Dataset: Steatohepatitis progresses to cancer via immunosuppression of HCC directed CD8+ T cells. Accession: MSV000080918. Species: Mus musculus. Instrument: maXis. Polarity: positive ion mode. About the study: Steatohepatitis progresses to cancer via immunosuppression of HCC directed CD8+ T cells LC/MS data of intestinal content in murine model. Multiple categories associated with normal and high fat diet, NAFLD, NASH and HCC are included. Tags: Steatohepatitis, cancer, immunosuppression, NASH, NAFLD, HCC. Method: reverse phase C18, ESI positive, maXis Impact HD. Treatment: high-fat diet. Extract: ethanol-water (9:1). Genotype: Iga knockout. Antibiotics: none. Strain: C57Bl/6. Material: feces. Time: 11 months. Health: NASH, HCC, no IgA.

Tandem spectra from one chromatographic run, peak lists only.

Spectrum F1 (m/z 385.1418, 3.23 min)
116.0665	4
120.0771	3
124.0746	11
180.1009	67
181.1049	7
245.1266	4
273.1207	4
303.1700	100
304.1691	23
385.1380	3

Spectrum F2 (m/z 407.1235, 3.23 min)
121.0960	8
146.0553	7
149.0055	7
167.1032	8
167.1516	7
195.1479	8
202.0822	64
203.0793	13
281.1671	7
313.1162	14
325.1532	100
326.1511	16
369.2422	7
405.1830	12

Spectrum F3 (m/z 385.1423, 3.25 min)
116.0682	25
120.0778	6
124.0729	12
126.0524	9
180.1000	78
181.1040	6
245.1258	6
273.1246	8
303.1697	100
304.1735	7
305.1688	4
383.1582	3

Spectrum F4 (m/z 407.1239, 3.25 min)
116.0659	21
146.0554	25
202.0858	28
203.0850	17
213.1281	18
245.1210	11
313.1179	18
321.1305	13
325.1477	100
326.1484	26
337.2136	14
339.2180	27
355.1505	12
388.1854	19

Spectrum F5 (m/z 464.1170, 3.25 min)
213.0957	18
218.0459	14
229.1060	15
239.0872	20
247.1455	18
254.0675	22
341.1164	31
359.1266	69
360.1235	14
377.1413	100
441.1030	53
442.0959	18
461.2346	18
461.2758	15

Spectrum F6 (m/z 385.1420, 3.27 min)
98.0572	15
116.0703	24
124.0752	13
126.0513	12
162.0906	7
180.0999	82
181.0994	9
213.1240	9
245.1328	14
273.1214	24
303.1712	100
304.1822	11
383.1177	6
383.2186	10

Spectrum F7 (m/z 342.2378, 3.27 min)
88.0358	23
116.0678	39
173.0977	19
180.0998	19
211.1404	44
227.1802	17
228.1785	15
228.9854	17
229.1546	100
231.0768	15
331.8566	20
340.1827	16
340.3287	19
342.2358	69

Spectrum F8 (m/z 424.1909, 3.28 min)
116.0693	8
138.0929	5
148.0755	6
180.1006	75
181.1051	13
196.1322	15
227.1375	6
295.1436	5
303.1688	100
304.1731	21
310.1793	21
311.1966	6
407.2774	6
422.1783	8

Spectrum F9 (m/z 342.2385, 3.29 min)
86.0928	17
86.1173	14
89.0568	22
126.1275	19
127.0230	16
146.1611	20
155.1027	15
183.1438	16
213.1273	16
223.0952	21
229.1535	100
319.7708	14
327.2052	26
342.2349	56

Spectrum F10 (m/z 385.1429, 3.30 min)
116.0667	8
120.0784	3
124.0747	10
180.1008	70
181.0943	4
260.0572	4
273.1331	4
303.1699	100
304.1742	15
305.1811	4

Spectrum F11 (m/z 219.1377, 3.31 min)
112.9862	9
124.0244	15
132.0452	16
135.0804	9
149.0968	15
159.0798	12
159.1132	10
164.0848	13
177.0871	31
186.9251	9
202.0967	23
203.1073	18
204.1410	12
219.1353	100

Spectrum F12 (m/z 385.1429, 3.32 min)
116.0662	7
124.0715	9
180.1008	57
181.1055	8
303.1696	100
304.1709	18
305.1778	3

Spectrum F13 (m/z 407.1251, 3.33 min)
86.0951	19
170.1362	11
202.0826	70
203.0898	10
223.0745	12
257.0965	10
281.1508	10
325.1552	100
326.1576	26
327.1707	10
333.1980	11
391.1601	10
405.2403	14
405.2638	21

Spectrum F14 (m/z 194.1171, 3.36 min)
94.0688	9
113.9380	8
130.9983	8
135.0423	9
136.0454	11
147.0277	15
148.9872	12
164.9815	18
182.1103	15
194.1157	100

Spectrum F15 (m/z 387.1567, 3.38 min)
120.0777	4
180.1009	100
181.1031	10
260.0674	5
303.1707	13
304.1704	7
305.1848	27
306.1891	6
384.7106	3
385.1769	12

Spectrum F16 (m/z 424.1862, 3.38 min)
180.0984	25
182.0558	10
196.0894	8
203.1291	8
279.1056	11
281.1436	16
303.1654	30
304.1762	11
312.1076	8
314.1087	9
327.1304	35
365.2182	9
422.2254	13
424.1812	100

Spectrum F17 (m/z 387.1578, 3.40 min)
126.0439	3
126.0910	4
138.0898	7
180.1005	100
181.1044	12
303.1716	4
305.1858	36
306.1879	7
385.1646	6

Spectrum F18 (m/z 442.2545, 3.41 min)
116.0681	31
183.1505	15
200.1261	40
211.1426	16
215.1381	66
228.1211	60
229.1561	19
325.2288	10
326.2049	15
327.1899	100
328.1886	13
439.2951	12
440.2952	34
442.2585	17

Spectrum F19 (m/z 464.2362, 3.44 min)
120.0774	13
121.0663	9
146.0958	10
159.0853	10
237.1375	10
256.1726	9
305.1556	10
317.2001	9
380.0739	9
391.1813	9
445.1538	9
462.2226	11
462.2601	13
464.2317	100

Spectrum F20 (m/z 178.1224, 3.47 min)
80.9902	10
100.9905	8
119.0422	9
134.9556	10
149.0098	25
151.0137	7
152.9740	8
156.0002	8
163.0609	10
178.1207	100

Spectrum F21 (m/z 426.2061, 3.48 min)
180.1001	100
181.1009	12
277.1931	8
305.1267	9
305.1848	67
312.1305	7
327.1605	10
353.2444	12
365.6624	9
371.2324	7
371.2620	15
412.0085	8
424.1837	15
424.2684	9

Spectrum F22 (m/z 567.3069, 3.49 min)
86.0930	22
120.0776	82
129.1046	21
159.0902	27
223.1548	23
233.1635	25
317.1487	27
395.2031	52
424.2068	27
460.7884	24
561.6360	24
563.3259	24
565.6603	24
567.3027	100

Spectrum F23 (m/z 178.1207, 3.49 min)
109.0985	5
119.9412	9
123.0105	8
123.1155	12
124.0375	10
130.9951	8
136.9964	13
149.0106	21
155.0196	16
157.0690	15
167.0211	9
169.0273	11
178.1207	100

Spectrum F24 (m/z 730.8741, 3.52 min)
120.0794	18
203.1405	18
283.1576	14
318.1687	11
349.6727	11
385.2240	11
572.7909	12
665.3162	28
665.8351	26
666.3432	22
698.3417	24
699.3514	15
722.3747	14
730.8692	100

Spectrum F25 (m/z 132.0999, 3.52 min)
86.0923	100
113.9620	9
113.9975	7
114.9634	6
132.1000	95

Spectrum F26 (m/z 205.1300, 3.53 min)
87.0442	9
109.0987	8
116.9851	7
129.0700	9
140.0013	6
163.9804	8
170.0781	9
178.1233	8
184.0747	10
186.1128	11
187.0749	9
196.0631	11
198.1094	7
205.1303	100

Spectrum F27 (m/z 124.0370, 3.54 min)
79.0507	4
80.0491	3
83.0562	3
105.0407	4
109.9388	2
113.9574	3
124.0367	100

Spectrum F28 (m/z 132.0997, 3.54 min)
86.0930	81
87.0956	7
111.0150	8
113.9605	16
120.0236	5
122.0207	7
126.9921	5
132.0992	100

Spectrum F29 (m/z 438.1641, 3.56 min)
115.0566	12
178.0525	11
182.1052	10
211.1439	15
233.0554	13
251.1774	22
351.2346	13
369.1102	13
376.1609	13
387.2608	26
405.2473	24
420.1492	36
421.6745	11
438.1628	100

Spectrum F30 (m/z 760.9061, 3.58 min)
201.1202	59
270.1024	20
358.1402	20
364.1870	25
395.1619	24
416.1314	20
469.1557	23
528.2722	20
616.7626	23
638.6901	20
651.8412	20
752.3968	25
758.3885	22
760.8951	100

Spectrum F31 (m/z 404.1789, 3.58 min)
116.0675	15
146.0682	13
198.0906	13
203.1234	17
229.1536	95
230.1547	22
271.1078	13
287.2034	16
289.1140	38
313.1531	15
353.2585	18
380.2536	15
402.2080	15
404.1801	100

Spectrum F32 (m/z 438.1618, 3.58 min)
229.1522	21
251.1817	15
269.1974	19
326.2132	23
341.1083	13
351.2375	16
369.2334	26
386.2411	12
387.2485	18
396.2603	12
421.1548	12
426.6773	12
436.1432	15
438.1589	100

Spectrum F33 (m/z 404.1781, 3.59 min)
151.1151	13
215.1369	14
229.1546	64
230.1164	18
262.1036	10
270.1046	9
281.0732	9
338.2083	11
351.2292	11
358.1790	11
369.2295	9
371.2515	9
402.1968	13
404.1766	100

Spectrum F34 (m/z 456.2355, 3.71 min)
84.0772	21
116.0687	100
126.0561	27
130.0624	28
153.0550	18
168.1393	46
211.1472	17
213.1208	19
285.0778	20
313.1769	27
341.1739	93
375.2088	18
432.2411	18
454.2636	21

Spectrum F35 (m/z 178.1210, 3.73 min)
119.0035	11
125.0176	11
129.0066	8
131.0016	15
148.9932	7
149.0117	11
159.0150	4
163.0743	8
164.9771	6
167.0201	7
172.1001	9
178.1217	100

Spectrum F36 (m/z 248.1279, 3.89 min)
116.0687	54
117.0728	9
118.0369	12
133.0614	10
147.1014	8
155.0836	11
208.0502	7
212.1422	13
213.0944	8
226.0716	7
228.9667	10
229.1958	9
242.1856	6
248.1298	100

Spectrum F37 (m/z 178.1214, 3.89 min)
119.0481	10
131.0018	9
149.0096	13
152.0091	16
152.0583	12
152.0936	5
159.0064	9
161.8855	12
167.0248	7
178.1206	100

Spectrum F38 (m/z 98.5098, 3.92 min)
87.0001	63
95.0299	31
96.0064	100

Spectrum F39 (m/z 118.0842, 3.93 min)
81.9597	4
108.0048	10
118.0837	100

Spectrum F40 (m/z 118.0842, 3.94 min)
96.5137	14
105.5159	8
107.0200	4
118.0848	100

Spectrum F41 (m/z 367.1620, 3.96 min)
183.1452	9
191.0182	6
202.1063	6
206.0683	6
220.1749	7
270.1145	17
271.1147	18
329.1774	7
338.9797	9
347.1406	10
347.2082	9
365.0977	9
365.1532	13
367.1653	100

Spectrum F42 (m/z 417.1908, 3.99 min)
156.0900	16
180.1019	46
241.1619	20
285.2228	16
301.1930	19
317.2144	19
319.1930	26
319.2258	100
320.2314	22
335.2173	27
339.1343	18
362.1449	17
407.8514	23
417.1872	82

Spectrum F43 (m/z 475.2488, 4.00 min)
85.0255	8
86.0922	8
130.0846	15
211.0645	13
229.0704	14
253.1404	32
254.1496	10
298.2000	9
351.1886	27
369.1942	20
433.1522	9
451.1695	73
452.1658	15
475.2446	100

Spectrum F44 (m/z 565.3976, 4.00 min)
86.0951	8
120.0782	10
239.1038	7
395.4857	8
400.2038	8
491.1053	7
506.2398	7
507.2463	8
508.5298	8
525.2868	9
543.2390	9
563.2834	15
563.3536	11
565.3958	100

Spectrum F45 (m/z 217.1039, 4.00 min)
95.0822	10
98.9679	10
99.0752	13
119.0890	12
128.9802	10
149.0115	22
162.1377	15
167.0200	11
170.1366	9
173.9840	19
177.0170	12
190.0862	9
195.0185	12
217.1035	100

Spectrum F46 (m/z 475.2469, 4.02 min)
122.0248	23
131.0891	9
164.0372	16
229.0733	15
249.1364	8
253.1358	23
333.1746	13
351.1758	18
369.1932	12
433.1549	19
451.1666	60
452.1634	8
461.2767	8
475.2460	100

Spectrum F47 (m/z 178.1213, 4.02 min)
130.9994	14
136.0542	9
137.0197	7
149.0120	20
150.0099	7
159.0067	10
160.9621	7
161.1328	7
166.0598	8
175.0740	10
178.1191	100

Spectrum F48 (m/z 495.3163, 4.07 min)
116.0449	4
124.1231	4
133.0974	5
184.0734	12
184.1352	4
213.0753	4
213.1229	100
214.1215	9
229.0764	4
312.1960	12
313.1815	4
452.1635	4
475.1803	4
495.3150	8

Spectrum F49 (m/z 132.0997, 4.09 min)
86.0941	100
87.0942	11
90.9458	4
113.9625	10
116.0740	7
126.9172	3
132.0978	99

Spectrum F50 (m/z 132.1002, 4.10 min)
86.0934	94
88.0104	8
90.9681	7
98.9849	6
99.0199	11
99.0364	9
108.9734	6
132.0993	100

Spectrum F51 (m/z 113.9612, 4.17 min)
86.0561	8
90.9441	19
100.9386	8
101.9422	11
113.9605	100

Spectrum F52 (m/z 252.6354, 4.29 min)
170.1071	12
193.0774	13
208.1115	17
212.1883	14
217.0759	15
220.0813	11
221.1298	16
223.1188	36
225.1139	14
232.1233	37
233.2079	12
241.1250	35
250.1318	100
251.1254	38

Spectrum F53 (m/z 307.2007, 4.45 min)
104.0674	10
122.0928	32
126.0855	22
147.1140	10
182.1147	100
183.1186	9
243.0908	9
247.1818	24
247.2084	9
261.1424	9
263.2336	14
268.1340	10
278.1276	9
307.1974	67

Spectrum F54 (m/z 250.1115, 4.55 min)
165.0207	11
175.0231	14
175.1108	11
182.0471	100
194.0478	17
200.0695	17
200.1002	12
203.1400	63
206.0833	11
207.0690	12
208.1403	10
216.0823	18
230.1053	13
238.1646	12

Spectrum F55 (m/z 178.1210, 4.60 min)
74.9315	6
91.0504	5
104.9827	8
119.0013	7
119.0456	11
126.0266	7
131.0009	20
140.9949	8
150.0141	5
160.9997	7
178.1203	100

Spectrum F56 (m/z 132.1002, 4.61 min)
86.0931	91
112.0223	5
120.0200	4
122.0217	13
132.1001	100

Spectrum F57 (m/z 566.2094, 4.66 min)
371.2543	7
372.2667	5
409.2038	10
415.2196	3
427.2150	33
428.2173	10
445.2250	42
446.2284	12
463.2397	14
525.1822	23
526.1907	4
543.1948	100
544.1934	23
545.1949	4

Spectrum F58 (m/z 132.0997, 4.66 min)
86.0936	72
87.0972	10
116.0600	6
120.0131	7
132.0997	100

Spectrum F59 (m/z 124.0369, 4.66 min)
80.0463	2
107.0550	3
114.9610	3
121.0327	4
124.0372	100

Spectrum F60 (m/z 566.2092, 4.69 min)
407.1869	5
409.2046	18
410.2087	8
427.2153	40
428.2183	11
433.2316	5
445.2261	50
446.2319	17
463.2364	14
464.2387	6
525.1835	19
526.1800	5
543.1923	100
544.1947	26
